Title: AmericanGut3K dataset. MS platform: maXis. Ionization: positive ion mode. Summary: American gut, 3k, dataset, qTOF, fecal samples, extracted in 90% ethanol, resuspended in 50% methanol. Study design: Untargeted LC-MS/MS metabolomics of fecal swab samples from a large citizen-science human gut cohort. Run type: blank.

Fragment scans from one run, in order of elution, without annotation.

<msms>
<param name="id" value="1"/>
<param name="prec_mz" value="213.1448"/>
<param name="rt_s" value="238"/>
<masses>213.1442 167.1132 129.9841 84.9566 151.9421 209.0978 190.0004 205.9298 111.0771 189.9388</masses>
<heights>1.00 0.13 0.11 0.10 0.09 0.09 0.08 0.07 0.06 0.05</heights>
</msms>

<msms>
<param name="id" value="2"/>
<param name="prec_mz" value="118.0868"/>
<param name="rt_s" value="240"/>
<masses>118.0846 106.0065 94.9422</masses>
<heights>1.00 0.03 0.03</heights>
</msms>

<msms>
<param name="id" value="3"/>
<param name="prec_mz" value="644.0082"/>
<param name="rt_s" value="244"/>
<masses>644.0108 641.0034 602.0150 601.1906 409.0263 371.0284 238.8943 221.0420 526.7645 483.1680 220.1301 255.0914 542.0366 254.0110</masses>
<heights>1.00 0.20 0.15 0.08 0.07 0.07 0.06 0.06 0.06 0.06 0.05 0.05 0.05 0.05</heights>
</msms>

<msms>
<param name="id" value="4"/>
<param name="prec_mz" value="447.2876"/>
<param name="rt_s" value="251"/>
<masses>447.2921 445.2737 99.0429 400.4788 379.8030 322.1410 334.8481 131.0880 206.9846 295.8337 280.8876 405.0158 266.8579 360.8661</masses>
<heights>1.00 0.12 0.10 0.09 0.08 0.08 0.08 0.07 0.07 0.07 0.06 0.06 0.06 0.06</heights>
</msms>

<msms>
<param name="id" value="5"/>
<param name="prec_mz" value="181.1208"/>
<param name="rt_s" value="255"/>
<masses>181.1216 135.1146 158.0499 174.0359 176.9752 107.0842 134.9559 97.9684 129.9808 79.0162 155.9925 102.9476 141.9580 144.1766</masses>
<heights>1.00 0.18 0.10 0.10 0.10 0.09 0.09 0.09 0.09 0.09 0.09 0.07 0.07 0.07</heights>
</msms>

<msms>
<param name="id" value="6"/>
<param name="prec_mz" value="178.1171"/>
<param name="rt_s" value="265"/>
<masses>119.0481 154.9350 131.9627 155.9761</masses>
<heights>1.00 0.59 0.52 0.43</heights>
</msms>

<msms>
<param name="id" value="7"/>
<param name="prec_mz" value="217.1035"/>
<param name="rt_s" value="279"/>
<masses>217.1003 107.0095 158.0152 150.9730 89.9783 155.9619 192.9994 176.9467 136.9258 163.9079</masses>
<heights>1.00 0.17 0.12 0.10 0.10 0.10 0.08 0.07 0.06 0.06</heights>
</msms>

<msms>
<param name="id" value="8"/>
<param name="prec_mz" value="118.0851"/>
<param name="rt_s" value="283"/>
<masses>118.0845 89.0506 115.0450</masses>
<heights>1.00 0.04 0.02</heights>
</msms>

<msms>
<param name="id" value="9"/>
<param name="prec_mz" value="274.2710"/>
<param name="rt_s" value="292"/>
<masses>274.2730 256.2621 256.2226 201.8009 127.0759 271.1985 212.9680</masses>
<heights>1.00 0.14 0.06 0.06 0.06 0.05 0.04</heights>
</msms>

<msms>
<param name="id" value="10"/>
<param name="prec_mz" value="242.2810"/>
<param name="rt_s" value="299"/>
<masses>242.2835 100.0502 93.0636 223.1662 85.1026 171.0766 210.9030 174.0789 225.8914 196.1250 137.9670 240.1755 190.0181</masses>
<heights>1.00 0.11 0.06 0.05 0.05 0.05 0.05 0.05 0.05 0.04 0.04 0.04 0.04</heights>
</msms>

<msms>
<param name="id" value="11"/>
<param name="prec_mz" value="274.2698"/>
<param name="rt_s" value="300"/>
<masses>274.2736 272.2538 106.0843 268.9419 107.0904 88.0751 229.0952 233.1699</masses>
<heights>1.00 0.12 0.07 0.07 0.06 0.06 0.05 0.05</heights>
</msms>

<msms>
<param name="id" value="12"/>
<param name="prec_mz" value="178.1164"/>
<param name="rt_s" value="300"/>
<masses>119.0480 85.0078</masses>
<heights>1.00 0.34</heights>
</msms>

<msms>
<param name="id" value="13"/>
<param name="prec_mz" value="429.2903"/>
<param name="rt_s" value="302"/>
<masses>81.0691 298.1938 405.1891 340.2114 417.0002 297.2040 390.0163 390.0707 409.7688 165.0193 157.0128 366.9240 281.0653 368.8638</masses>
<heights>1.00 0.84 0.77 0.65 0.53 0.51 0.51 0.51 0.51 0.49 0.47 0.47 0.44 0.44</heights>
</msms>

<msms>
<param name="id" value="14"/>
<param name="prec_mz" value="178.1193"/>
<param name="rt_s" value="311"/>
<masses>178.1225 119.0489 91.0526 154.9447 136.9344 96.9369 155.9288</masses>
<heights>1.00 0.25 0.16 0.09 0.06 0.05 0.05</heights>
</msms>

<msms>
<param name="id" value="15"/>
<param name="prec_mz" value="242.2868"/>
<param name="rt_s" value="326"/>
<masses>242.2829 125.0947 99.1136 127.0205</masses>
<heights>1.00 0.10 0.05 0.04</heights>
</msms>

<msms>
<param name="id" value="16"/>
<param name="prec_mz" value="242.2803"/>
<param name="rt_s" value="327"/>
<masses>242.2837 242.2492 241.2686 242.7321</masses>
<heights>1.00 0.06 0.04 0.03</heights>
</msms>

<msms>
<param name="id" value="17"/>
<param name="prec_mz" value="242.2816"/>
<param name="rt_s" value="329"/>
<masses>242.2829 85.1006 190.9619 215.9564 86.1016 195.1879</masses>
<heights>1.00 0.10 0.06 0.05 0.04 0.04</heights>
</msms>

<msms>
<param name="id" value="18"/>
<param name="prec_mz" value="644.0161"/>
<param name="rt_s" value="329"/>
<masses>644.0133 148.0008 629.0666 499.7955 229.0492 640.9885 176.9798 417.7946 579.9409 625.7026 640.2089 227.0221 285.0131 487.0387</masses>
<heights>1.00 0.12 0.10 0.08 0.08 0.07 0.07 0.06 0.06 0.06 0.06 0.06 0.06 0.05</heights>
</msms>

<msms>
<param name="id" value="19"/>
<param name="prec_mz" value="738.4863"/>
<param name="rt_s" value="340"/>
<masses>363.1419 683.4299 449.0754 236.1548 511.1438 115.1150 563.3710 715.0859 354.9994 405.1014 601.8350 330.1786 585.9879 736.5045</masses>
<heights>1.00 1.00 0.93 0.86 0.86 0.82 0.82 0.82 0.75 0.75 0.75 0.71 0.64 0.64</heights>
</msms>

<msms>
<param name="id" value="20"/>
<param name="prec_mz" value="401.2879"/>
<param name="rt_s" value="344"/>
<masses>401.2863 366.9955 133.9687 399.2497 299.1605 355.0964 228.9251 378.9957 373.9706 359.9096 348.8330 386.0258 368.0109 254.1656</masses>
<heights>1.00 0.26 0.17 0.14 0.13 0.09 0.09 0.09 0.08 0.08 0.08 0.08 0.07 0.07</heights>
</msms>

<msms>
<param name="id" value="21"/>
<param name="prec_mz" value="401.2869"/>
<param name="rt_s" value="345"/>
<masses>401.2846 399.2535 247.9378 377.0049 399.2223 300.1705 378.0079 133.9672 314.8019 357.9935 192.0524 395.9626 92.0655 193.1222</masses>
<heights>1.00 0.17 0.11 0.11 0.10 0.09 0.09 0.09 0.09 0.08 0.08 0.08 0.08 0.07</heights>
</msms>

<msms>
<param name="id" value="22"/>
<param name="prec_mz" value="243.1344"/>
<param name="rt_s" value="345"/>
<masses>243.1340 85.0957 221.9399 99.1149</masses>
<heights>1.00 0.46 0.30 0.22</heights>
</msms>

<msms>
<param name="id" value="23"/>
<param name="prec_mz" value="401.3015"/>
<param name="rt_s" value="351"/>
<masses>399.2496 151.9793 115.9574 133.9669 105.0632 283.2630 154.9650 247.9283 254.9187 192.1032 251.9634 156.9977 299.1723 376.9920</masses>
<heights>1.00 0.98 0.96 0.90 0.67 0.67 0.55 0.55 0.53 0.51 0.51 0.49 0.49 0.49</heights>
</msms>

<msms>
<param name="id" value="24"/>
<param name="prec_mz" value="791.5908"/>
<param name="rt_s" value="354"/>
<masses>791.5970 557.8754 788.4592 195.0379 317.2134 123.1163 135.1034 402.9750 389.2490 235.1777 713.9151 176.1311 675.6843 728.7042</masses>
<heights>1.00 0.50 0.48 0.45 0.44 0.42 0.42 0.42 0.39 0.37 0.35 0.34 0.32 0.32</heights>
</msms>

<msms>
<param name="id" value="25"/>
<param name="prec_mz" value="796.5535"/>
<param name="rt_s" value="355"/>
<masses>796.5496 339.2927 793.0696 217.1338 794.5736 287.0103 748.0513 413.4751 303.8231 792.5433 517.1849 240.9558 476.2039 206.9320</masses>
<heights>1.00 0.08 0.08 0.07 0.07 0.07 0.07 0.07 0.06 0.06 0.06 0.06 0.05 0.05</heights>
</msms>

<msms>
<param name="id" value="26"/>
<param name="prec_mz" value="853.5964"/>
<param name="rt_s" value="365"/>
<masses>853.5877 221.1389 322.2749 101.0957 793.0948 629.0434 686.0532 776.9856 517.0395 849.6384 257.9546 313.1899 337.2351 781.1268</masses>
<heights>1.00 0.11 0.10 0.09 0.09 0.07 0.07 0.07 0.06 0.06 0.06 0.06 0.06 0.06</heights>
</msms>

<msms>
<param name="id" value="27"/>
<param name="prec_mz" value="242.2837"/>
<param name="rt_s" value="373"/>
<masses>242.2817 85.1018 96.9779 175.0717 215.0929 159.0693 205.1920 190.9631</masses>
<heights>1.00 0.15 0.06 0.06 0.05 0.05 0.05 0.04</heights>
</msms>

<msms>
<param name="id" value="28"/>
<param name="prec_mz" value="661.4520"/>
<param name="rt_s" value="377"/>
<masses>661.4427 546.9125 658.0817 227.2009 298.1308 620.3876 215.0466 135.0752 321.2336 193.0719 453.8206 642.0246 349.1735 623.1318</masses>
<heights>1.00 0.14 0.12 0.11 0.10 0.09 0.09 0.08 0.08 0.08 0.07 0.07 0.07 0.07</heights>
</msms>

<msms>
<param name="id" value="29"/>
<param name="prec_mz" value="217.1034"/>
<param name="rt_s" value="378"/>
<masses>217.1053 188.9598 152.9511 169.0177 80.9470 156.0817 184.9252 143.0677</masses>
<heights>1.00 0.17 0.13 0.09 0.08 0.08 0.06 0.05</heights>
</msms>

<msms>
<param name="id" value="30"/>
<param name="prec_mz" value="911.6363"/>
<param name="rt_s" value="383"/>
<masses>911.6246 142.9467 483.2219 163.0619 405.2330 775.8893 480.3262 817.0463 906.6211 609.2645 909.6072 233.1786 285.2646 437.1998</masses>
<heights>1.00 0.10 0.09 0.08 0.06 0.06 0.06 0.05 0.05 0.05 0.05 0.04 0.04 0.04</heights>
</msms>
